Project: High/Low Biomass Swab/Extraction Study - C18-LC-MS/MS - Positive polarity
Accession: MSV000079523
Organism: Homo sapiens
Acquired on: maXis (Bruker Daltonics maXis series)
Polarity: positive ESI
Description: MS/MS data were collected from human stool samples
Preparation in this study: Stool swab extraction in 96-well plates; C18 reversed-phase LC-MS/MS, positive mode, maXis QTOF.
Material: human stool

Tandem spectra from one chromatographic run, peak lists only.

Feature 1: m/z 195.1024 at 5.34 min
MZ           rel. int.
-------------------------
95.0518      63
97.0636      55
97.9924      57
123.0838     55
124.0872     69
133.0857     51
134.0878     52
134.9433     60
136.0735     87
136.1006     60
137.0769     48
149.0521     56
167.0675     100
177.1176     63

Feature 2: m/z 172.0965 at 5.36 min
MZ           rel. int.
-------------------------
98.9730      56
111.0415     47
114.0915     57
120.0260     74
127.0817     44
132.0033     36
139.1092     45
141.0410     46
149.0110     37
149.9517     60
150.0132     52
152.0430     64
155.1055     100
172.0997     60

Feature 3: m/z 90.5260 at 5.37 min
MZ           rel. int.
-------------------------
79.0182      67
82.0132      13
87.0060      16
88.0230      100

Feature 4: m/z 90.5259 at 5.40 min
MZ           rel. int.
-------------------------
78.9772      6
79.0179      81
84.0622      11
88.0241      100
89.0242      15

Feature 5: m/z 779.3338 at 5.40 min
MZ           rel. int.
-------------------------
238.8629     9
271.3086     14
365.1378     13
370.9691     9
419.4590     10
437.1920     100
437.2799     10
438.1940     34
440.2033     15
463.0298     10
564.5090     11
649.0817     10
721.2117     9
734.4547     10

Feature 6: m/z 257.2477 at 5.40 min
MZ           rel. int.
-------------------------
103.0128     60
113.0322     74
119.0933     58
169.9781     57
172.0451     68
179.1476     57
185.9976     59
195.0532     79
205.1091     68
236.0852     60
237.0810     67
239.1457     62
248.0762     58
257.2487     100

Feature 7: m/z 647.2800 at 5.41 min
MZ           rel. int.
-------------------------
187.1301     8
243.1376     10
336.4151     9
337.0463     7
337.1063     100
338.1422     9
373.0782     8
377.1097     7
414.4858     8
437.1913     70
438.1952     31
551.1918     8
572.1970     7
587.1362     7

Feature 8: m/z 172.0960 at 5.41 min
MZ           rel. int.
-------------------------
87.9357      53
107.9189     53
111.0456     71
112.0725     39
114.0939     52
130.9637     35
148.0175     37
150.0271     64
153.0964     16
153.9488     56
155.1005     50
159.0674     72
167.9520     31
172.0998     100

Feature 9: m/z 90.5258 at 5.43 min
MZ           rel. int.
-------------------------
79.0171      70
80.5612      11
85.5195      36
88.0215      100
88.5240      39
88.8704      19
90.5261      39

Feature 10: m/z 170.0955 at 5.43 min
MZ           rel. int.
-------------------------
91.0579      43
95.0871      40
99.0462      26
99.9843      27
110.0297     30
110.9744     28
125.0192     38
125.1021     33
148.0224     39
151.9375     26
151.9768     28
156.0404     22
163.1150     39
170.0961     100

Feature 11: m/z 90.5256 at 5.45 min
MZ           rel. int.
-------------------------
79.0173      39
79.5197      26
85.5232      18
88.0218      100
88.1933      14
88.5222      15
88.8142      11

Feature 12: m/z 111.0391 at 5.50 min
MZ           rel. int.
-------------------------
79.0196      57
87.0041      27
88.0213      81
89.0241      37
90.0079      38
96.0107      60
97.0293      100
99.0143      47

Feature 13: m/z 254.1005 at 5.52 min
MZ           rel. int.
-------------------------
105.0304     37
138.1540     32
153.1248     32
172.0989     100
187.0892     34
190.9872     37
195.0948     32
207.9778     38
213.0257     35
214.0048     34
223.0863     47
225.0058     34
237.2187     35
254.0994     56

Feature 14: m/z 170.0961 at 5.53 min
MZ           rel. int.
-------------------------
93.0570      11
105.0691     14
110.9848     11
111.0791     17
111.9672     16
133.9796     17
134.9456     10
135.0796     10
135.1443     15
139.0458     13
156.0949     14
161.0595     15
166.9999     11
170.0960     100

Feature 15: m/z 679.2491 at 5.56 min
MZ           rel. int.
-------------------------
210.2463     6
337.1065     47
338.1043     14
365.1367     100
365.2014     10
366.1398     20
367.1472     9
375.2357     6
382.9428     6
414.0407     9
432.0076     6
448.0385     6
501.5456     7
637.3182     6

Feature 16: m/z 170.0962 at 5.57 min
MZ           rel. int.
-------------------------
94.0609      18
110.0068     10
126.0639     10
128.0180     8
128.0405     15
128.0698     18
129.0210     13
143.0813     14
145.9182     17
148.0248     10
152.9513     10
158.0235     15
158.0560     12
170.0979     100

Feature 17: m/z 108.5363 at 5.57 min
MZ           rel. int.
-------------------------
79.0161      85
87.0004      77
95.0333      100
98.0199      86
105.0060     15

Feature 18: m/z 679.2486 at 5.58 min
MZ           rel. int.
-------------------------
178.9162     6
261.1104     6
290.0185     6
295.9261     5
337.1053     55
338.1044     9
347.0700     5
365.1358     100
366.1402     27
367.1393     5
397.2913     5
453.4754     5
564.6604     5
662.3237     5

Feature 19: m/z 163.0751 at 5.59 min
MZ           rel. int.
-------------------------
84.9597      36
97.9904      26
105.0354     73
106.0374     37
108.0306     42
116.9637     24
135.9708     23
143.9975     26
145.0645     29
149.0644     35
151.0664     40
163.0773     100

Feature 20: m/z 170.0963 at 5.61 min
MZ           rel. int.
-------------------------
88.9641      17
91.9098      13
92.0471      12
97.9864      14
106.0681     21
109.0870     23
123.0860     17
127.9550     15
131.0410     16
153.0521     19
160.9839     13
163.0159     17
164.0405     17
170.0980     100

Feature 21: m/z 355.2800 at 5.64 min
MZ           rel. int.
-------------------------
96.0848      21
113.0808     18
127.0413     26
129.0865     18
140.0087     23
205.0579     17
271.2005     16
303.1830     16
306.8323     18
315.0786     18
315.1099     17
331.3235     18
332.2196     20
355.2797     100

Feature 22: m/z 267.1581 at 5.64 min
MZ           rel. int.
-------------------------
85.0311      29
95.0837      26
133.0630     25
139.1138     26
165.1603     31
167.1053     26
186.1197     28
217.0696     27
221.1456     24
226.0987     25
227.0624     30
247.9635     31
248.0919     24
267.1572     100

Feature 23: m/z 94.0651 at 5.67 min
MZ           rel. int.
-------------------------
82.5470      37
83.0390      36
83.5384      36
91.5442      9
94.0678      100

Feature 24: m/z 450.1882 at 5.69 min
MZ           rel. int.
-------------------------
160.9897     44
187.0513     34
200.0806     33
246.9441     32
261.1063     34
287.0702     47
289.9170     42
293.1861     37
324.2310     39
337.1038     100
347.0663     36
373.3242     44
407.0545     48
430.8226     40

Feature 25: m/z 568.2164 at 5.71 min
MZ           rel. int.
-------------------------
105.0448     16
172.0989     15
244.2055     18
254.0990     23
275.0681     15
303.0172     18
337.1050     100
339.1097     15
401.0213     16
405.9495     15
505.8161     17
508.4308     18
521.1016     18
530.9968     16

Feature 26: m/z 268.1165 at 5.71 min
MZ           rel. int.
-------------------------
160.9916     67
178.9988     96
191.1084     72
194.0800     71
199.0668     86
203.0955     100
206.0329     80
221.1473     94
222.0574     71
239.0537     74
246.0795     93
246.9598     74
250.1412     91
251.0130     86

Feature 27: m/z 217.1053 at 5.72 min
MZ           rel. int.
-------------------------
98.9691      38
105.0349     100
106.0354     50
117.0003     46
151.9818     36
159.0801     37
174.9705     57
186.0439     51
195.0507     43
197.0117     70
204.0572     46
205.0211     37
212.0232     44
217.1052     77

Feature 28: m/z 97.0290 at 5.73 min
MZ           rel. int.
-------------------------
78.0085      40
81.6984      97
97.0265      100

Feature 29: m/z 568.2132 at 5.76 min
MZ           rel. int.
-------------------------
197.0493     26
199.1649     24
254.0966     44
256.0432     24
275.9360     33
337.1058     100
360.9099     22
365.1298     31
365.1906     22
386.0970     25
460.9704     27
466.9960     25
495.0839     25
522.4957     23

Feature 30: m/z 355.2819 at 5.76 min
MZ           rel. int.
-------------------------
75.0277      39
105.0387     43
141.9611     34
291.0759     33
295.1230     33
312.1806     39
325.3277     35
331.1811     38
331.2185     39
331.3222     43
333.0652     39
353.1999     47
353.3467     43
355.2845     100

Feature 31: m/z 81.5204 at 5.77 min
MZ           rel. int.
-------------------------
79.0163      100

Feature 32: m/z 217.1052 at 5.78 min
MZ           rel. int.
-------------------------
86.0628      25
101.0648     29
105.0338     51
127.0324     25
139.9570     23
157.0528     33
176.9563     32
176.9934     23
195.0527     41
197.0147     23
198.0161     27
204.0599     30
215.0300     27
217.1053     100

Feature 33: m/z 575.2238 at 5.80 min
MZ           rel. int.
-------------------------
218.1109     28
233.0814     27
261.1133     32
337.1033     23
340.2277     23
341.2466     26
343.0813     28
365.1328     100
366.1403     34
385.0234     26
447.0713     24
450.9682     24
501.0962     24
556.3714     30

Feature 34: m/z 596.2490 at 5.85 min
MZ           rel. int.
-------------------------
184.0723     53
254.1000     100
295.0753     56
297.1726     61
321.2099     54
337.1015     77
338.1463     74
365.1343     91
366.1453     84
407.0479     71
410.8876     69
427.1045     58
444.1170     57
453.1582     54

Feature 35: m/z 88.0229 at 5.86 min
MZ           rel. int.
-------------------------
87.0042      76
88.0242      100

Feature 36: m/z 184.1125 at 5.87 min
MZ           rel. int.
-------------------------
112.0958     25
124.0355     25
125.9845     26
143.9976     32
156.9807     28
157.9737     30
157.9937     29
160.0571     29
161.0674     30
162.0129     29
163.1126     31
165.0881     48
167.1096     29
184.1125     100

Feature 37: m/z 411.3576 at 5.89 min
MZ           rel. int.
-------------------------
139.1092     24
233.1212     29
240.2294     26
250.0531     22
275.0813     22
318.3051     26
333.3156     23
338.3326     34
341.2278     27
356.1702     31
372.1305     25
390.9879     23
409.1501     22
411.3601     100

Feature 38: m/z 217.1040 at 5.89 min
MZ           rel. int.
-------------------------
105.0353     32
106.0415     53
116.0002     26
136.0728     27
160.9873     51
165.0148     37
172.1000     36
174.9468     34
179.0067     32
194.9728     31
195.0497     63
201.0182     25
215.0241     54
217.1073     100

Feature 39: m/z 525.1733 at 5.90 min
MZ           rel. int.
-------------------------
247.1003     58
247.1753     68
311.0891     54
321.0743     56
335.9998     47
337.1090     64
337.1650     55
338.1030     100
391.9674     54
401.2004     72
460.9747     47
485.2811     53
489.9964     48
508.4980     47

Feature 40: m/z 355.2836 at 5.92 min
MZ           rel. int.
-------------------------
89.0430      15
113.0746     15
161.0320     22
168.1196     19
186.9970     15
211.1122     21
237.0414     16
263.0803     15
270.9520     19
275.9261     15
303.1798     17
305.1216     23
331.2981     15
355.2810     100

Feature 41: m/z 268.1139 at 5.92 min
MZ           rel. int.
-------------------------
98.9852      100
105.0346     53
121.1012     60
135.1144     44
155.0526     86
156.0504     46
161.0219     54
172.0948     45
173.0481     61
186.1226     72
215.1438     51
233.1516     47
243.9725     71
257.1738     68

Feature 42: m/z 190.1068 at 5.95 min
MZ           rel. int.
-------------------------
87.0450      33
105.0358     36
105.9638     44
116.0024     39
130.0880     72
131.0844     36
137.0417     33
139.9830     48
149.0451     35
152.1510     43
163.0295     87
167.9831     40
173.0769     38
190.1049     100

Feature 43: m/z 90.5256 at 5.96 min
MZ           rel. int.
-------------------------
79.0177      26
88.0222      100
89.0242      17

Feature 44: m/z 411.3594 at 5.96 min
MZ           rel. int.
-------------------------
95.0838      16
128.1081     15
195.1145     17
212.2113     16
233.0757     16
250.0877     18
252.2272     26
293.2202     15
327.1952     14
335.9780     21
351.3361     17
376.3185     23
394.3722     17
411.3550     100

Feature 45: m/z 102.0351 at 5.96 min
MZ           rel. int.
-------------------------
79.0171      58
88.0228      100
88.8630      4
88.8855      4
97.0295      31
100.0321     11

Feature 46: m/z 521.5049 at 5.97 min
MZ           rel. int.
-------------------------
224.1153     100
245.0700     61
287.0332     64
288.0379     82
306.0878     62
345.0248     69
407.0598     57
416.8940     62
418.0802     65
421.1510     57
433.8695     69
480.6846     60
494.5046     57
507.4986     70

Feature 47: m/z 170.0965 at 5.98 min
MZ           rel. int.
-------------------------
92.0529      19
93.0686      11
98.9928      14
109.0683     17
110.0819     12
128.9827     16
138.0419     18
140.0840     9
146.0311     12
148.9721     12
162.9779     11
170.0981     100

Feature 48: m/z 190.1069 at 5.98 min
MZ           rel. int.
-------------------------
105.0325     48
107.0594     58
130.0896     63
131.0570     59
133.0860     60
141.0930     59
149.9565     51
163.0033     52
167.9804     45
168.0783     69
180.0936     47
181.0328     54
188.1214     70
190.1105     100

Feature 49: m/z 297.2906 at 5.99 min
MZ           rel. int.
-------------------------
103.0714     78
111.1127     63
129.0888     56
158.9973     71
160.0117     56
173.0088     51
180.0349     49
215.1058     63
241.8622     54
257.2448     100
258.0864     66
265.1287     53
275.1603     63
279.2318     65

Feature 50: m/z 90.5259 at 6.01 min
MZ           rel. int.
-------------------------
79.0168      56
79.0293      40
87.9824      11
88.0220      100
88.0682      14
88.0924      7
88.1055      18

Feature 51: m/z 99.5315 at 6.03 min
MZ           rel. int.
-------------------------
88.0234      46
97.5285      54
99.5316      100

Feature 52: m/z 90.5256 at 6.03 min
MZ           rel. int.
-------------------------
79.0173      42
87.0042      27
88.0230      100

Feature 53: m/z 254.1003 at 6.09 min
MZ           rel. int.
-------------------------
99.0858      17
111.0833     17
167.1465     16
169.9807     16
172.0957     65
186.1008     14
195.1040     17
195.9985     17
213.1100     19
213.1362     17
230.0894     21
232.1144     18
243.0726     14
254.0977     100

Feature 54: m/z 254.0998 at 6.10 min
MZ           rel. int.
-------------------------
97.0637      26
105.0314     29
141.9800     37
151.9376     28
153.0572     30
153.1261     31
172.0970     86
182.9572     30
209.0604     27
213.0260     39
219.2075     27
225.2268     31
233.0393     54
254.0997     100

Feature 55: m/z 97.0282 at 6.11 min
MZ           rel. int.
-------------------------
88.0234      56
97.0304      100

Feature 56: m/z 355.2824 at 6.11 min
MZ           rel. int.
-------------------------
99.0640      36
160.9966     34
164.9842     36
171.0323     39
171.0765     39
172.0035     36
202.0965     36
203.2003     48
206.1328     35
312.2017     42
313.2941     42
320.2341     40
339.2219     47
355.2791     100

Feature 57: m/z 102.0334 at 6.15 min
MZ           rel. int.
-------------------------
79.0172      100
88.0231      74
91.0257      10
97.0273      48
99.9943      11
100.0327     12

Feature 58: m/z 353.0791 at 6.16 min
MZ           rel. int.
-------------------------
111.0813     65
129.0708     100
149.0547     64
165.1272     83
217.0932     61
223.9991     81
233.0817     58
243.0510     98
269.0897     59
306.9126     63
332.2058     60
345.1023     66
349.2290     59
351.2979     57

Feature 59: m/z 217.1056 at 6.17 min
MZ           rel. int.
-------------------------
105.0324     45
117.0023     56
148.0852     43
158.0808     50
160.9945     53
182.9194     36
183.0996     76
195.0393     59
195.0587     86
199.9652     58
200.0827     42
207.0585     42
210.8954     44
217.1020     100

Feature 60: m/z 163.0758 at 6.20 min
MZ           rel. int.
-------------------------
82.0635      28
99.0422      29
105.0361     59
120.9797     34
123.0374     41
125.9947     31
130.0524     45
130.9978     38
139.9804     26
140.0604     50
145.1051     25
146.0502     32
161.0621     34
163.0775     100

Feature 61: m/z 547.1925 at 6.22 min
MZ           rel. int.
-------------------------
230.2131     11
265.2193     12
269.1679     12
300.9096     11
319.9317     13
337.1059     100
338.1050     22
339.1119     17
341.1653     12
353.1411     13
361.1742     11
385.1755     11
464.1259     16
532.1058     12

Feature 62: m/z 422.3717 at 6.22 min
MZ           rel. int.
-------------------------
181.0822     29
233.0756     27
236.2003     31
238.2151     30
239.0536     42
276.2332     28
306.2755     26
307.0972     27
331.2177     97
348.3287     58
351.3425     69
358.3046     27
376.3129     46
422.3713     100

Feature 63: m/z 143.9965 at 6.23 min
MZ           rel. int.
-------------------------
84.9590      37
88.8798      47
93.0168      43
103.0633     33
106.0886     44
111.0205     56
115.9146     31
121.9668     100
122.0251     49
125.9859     47
131.9576     33
133.9786     48
143.9942     45

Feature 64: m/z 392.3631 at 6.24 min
MZ           rel. int.
-------------------------
149.0221     9
180.1763     9
221.1930     10
311.2257     10
339.1082     9
347.1922     17
349.2773     10
349.3566     13
350.6646     10
369.2175     9
373.0284     11
375.3309     13
382.9468     11
392.3644     100

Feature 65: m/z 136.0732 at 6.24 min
MZ           rel. int.
-------------------------
94.0667      24
109.0746     8
111.0247     24
115.8932     23
116.0088     23
136.0712     100

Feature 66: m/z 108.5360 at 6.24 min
MZ           rel. int.
-------------------------
98.0141      72
106.0333     100

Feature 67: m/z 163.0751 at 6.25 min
MZ           rel. int.
-------------------------
105.0364     48
121.0782     36
122.0515     39
122.0822     62
125.9859     100
136.0821     38
137.0626     40
139.9835     56
143.9984     55
145.0980     42
159.0148     31

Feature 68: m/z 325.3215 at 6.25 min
MZ           rel. int.
-------------------------
105.0412     58
112.0788     50
124.0341     37
143.9913     41
195.0561     44
217.1196     33
252.8748     63
264.9248     37
276.0714     47
283.2696     36
292.9716     34
304.1463     37
323.2189     43
325.3231     100

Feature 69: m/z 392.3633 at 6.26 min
MZ           rel. int.
-------------------------
122.0669     6
152.1410     6
173.0245     6
229.0772     9
321.2346     7
347.1885     8
349.3575     6
350.3479     12
357.0825     8
365.1867     7
375.3413     10
376.3358     11
383.1570     7
392.3647     100

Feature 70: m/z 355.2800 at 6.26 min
MZ           rel. int.
-------------------------
103.0573     71
129.0753     100
135.1236     70
143.1194     79
224.9344     66
227.2187     68
252.0945     80
259.2183     67
287.2117     74
310.1788     79
313.2212     64
333.3006     76
353.0701     74
353.3509     79

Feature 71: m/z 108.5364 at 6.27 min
MZ           rel. int.
-------------------------
77.9979      43
79.0179      100
98.0160      59
102.0365     4
106.9998     24

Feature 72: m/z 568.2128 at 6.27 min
MZ           rel. int.
-------------------------
163.0719     38
170.0741     22
173.1056     26
237.2066     22
253.0013     22
254.1009     30
337.1037     100
338.1063     43
445.2570     23
460.8977     26
469.2327     22
486.8634     23
519.0474     28
532.1196     26

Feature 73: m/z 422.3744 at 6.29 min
MZ           rel. int.
-------------------------
163.0770     42
180.9833     37
212.0840     34
292.2645     39
295.1967     33
324.0453     37
336.2952     36
348.3211     45
350.3386     40
361.1896     36
365.1353     34
376.3197     68
379.8603     33
422.3777     100

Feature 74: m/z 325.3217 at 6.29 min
MZ           rel. int.
-------------------------
109.1058     45
126.1333     38
149.0596     35
170.0405     60
179.1025     39
267.2308     57
283.2162     47
285.1165     51
285.1723     38
303.1834     38
307.1636     38
312.0859     62
317.1853     46
325.3242     100

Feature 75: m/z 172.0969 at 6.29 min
MZ           rel. int.
-------------------------
102.0687     76
112.0579     59
114.0917     17
119.0870     75
131.1072     61
132.0011     19
154.9769     55
155.1081     100
163.0923     12

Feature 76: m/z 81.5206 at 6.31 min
MZ           rel. int.
-------------------------
79.0171      100
80.0197      31

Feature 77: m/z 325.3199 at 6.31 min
MZ           rel. int.
-------------------------
97.1010      24
172.0948     24
197.0104     26
224.9465     25
227.0477     24
232.1177     26
253.0869     28
269.7915     30
276.1443     29
285.2744     25
303.0311     27
305.6672     26
309.0132     24
325.3194     100

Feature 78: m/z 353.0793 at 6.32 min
MZ           rel. int.
-------------------------
79.0109      75
83.0826      78
157.1327     67
222.0515     73
226.2157     59
255.2486     67
284.1740     59
307.0522     64
319.1146     56
331.1922     100
331.3054     93
337.3900     66
343.2657     62
351.2195     62

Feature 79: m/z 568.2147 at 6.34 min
MZ           rel. int.
-------------------------
184.0452     22
254.0981     18
255.0801     18
269.1745     18
306.1295     16
334.1801     15
337.1040     100
338.1105     15
345.3905     15
359.2197     15
386.9296     18
397.1804     15
452.9633     18
505.0829     17

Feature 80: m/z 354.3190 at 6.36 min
MZ           rel. int.
-------------------------
75.0259      61
117.0712     100
168.1376     60
225.0031     62
249.9997     62
267.0584     54
282.9452     72
295.0444     64
303.1763     58
309.3102     60
313.3163     65
331.3150     67
337.1926     57
354.3144     67

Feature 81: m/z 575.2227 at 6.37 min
MZ           rel. int.
-------------------------
149.0595     32
217.0815     34
261.1072     68
293.2066     34
335.1294     34
337.1050     95
337.1561     38
341.0332     32
365.1355     100
424.9868     45
470.2195     32
510.0863     34
515.5972     36
519.6729     34

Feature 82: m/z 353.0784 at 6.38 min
MZ           rel. int.
-------------------------
131.0890     82
183.1186     83
203.1352     100
223.0629     79
230.0805     70
246.1668     75
308.0598     92
314.2954     76
331.3002     75
333.2177     69
349.3146     73
351.1783     75
351.2200     87
351.4098     85

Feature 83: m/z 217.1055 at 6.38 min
MZ           rel. int.
-------------------------
105.0343     33
116.9981     29
137.0627     28
154.0822     28
158.0786     31
179.0074     29
179.1158     33
185.1068     25
186.0439     26
188.9760     29
195.0500     31
201.1875     27
207.0587     27
217.1039     100

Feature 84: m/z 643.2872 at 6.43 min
MZ           rel. int.
-------------------------
101.0589     11
141.0743     12
163.0924     11
186.1173     12
321.9767     11
338.1027     11
365.1376     100
366.1377     23
367.1434     11
368.3578     36
369.3658     12
421.0454     11
451.0491     10
485.9740     11

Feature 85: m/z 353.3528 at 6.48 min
MZ           rel. int.
-------------------------
117.0762     25
171.1205     24
185.1363     22
211.0657     28
213.1447     30
249.9366     26
269.3341     32
286.0535     22
313.1928     28
313.2957     24
316.9016     27
331.3031     38
351.3424     24
353.3519     100

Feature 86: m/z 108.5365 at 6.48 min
MZ           rel. int.
-------------------------
87.0050      100
88.0196      91
90.9479      51

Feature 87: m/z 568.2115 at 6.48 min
MZ           rel. int.
-------------------------
172.1006     18
196.0791     14
205.1945     16
233.1179     17
254.1693     15
256.1224     15
290.1537     16
334.0053     14
337.1037     100
338.1074     35
452.0874     17
504.5062     14
507.2742     16
529.2063     14

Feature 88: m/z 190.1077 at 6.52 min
MZ           rel. int.
-------------------------
87.0393      31
105.9657     33
117.0453     30
123.0947     27
130.0857     78
133.0996     26
143.9935     31
144.9758     29
148.0078     38
148.0896     27
157.0602     33
168.0833     29
179.9787     34
190.1049     100

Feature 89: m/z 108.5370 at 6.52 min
MZ           rel. int.
-------------------------
97.5166      44
98.5128      100
99.2282      40

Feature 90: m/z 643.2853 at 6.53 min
MZ           rel. int.
-------------------------
160.9939     13
169.8562     12
196.2406     13
216.0894     13
242.0878     13
295.2251     13
337.1098     17
365.1354     100
365.2040     15
366.1401     40
398.1831     14
529.1422     13
639.3925     14
640.4060     24

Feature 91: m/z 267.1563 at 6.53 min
MZ           rel. int.
-------------------------
112.0514     28
172.0998     28
177.1255     32
183.0000     25
186.1129     52
202.1302     25
203.1377     28
212.1358     37
221.9949     28
225.1311     41
233.2303     26
249.1524     26
254.1598     25
267.1566     100
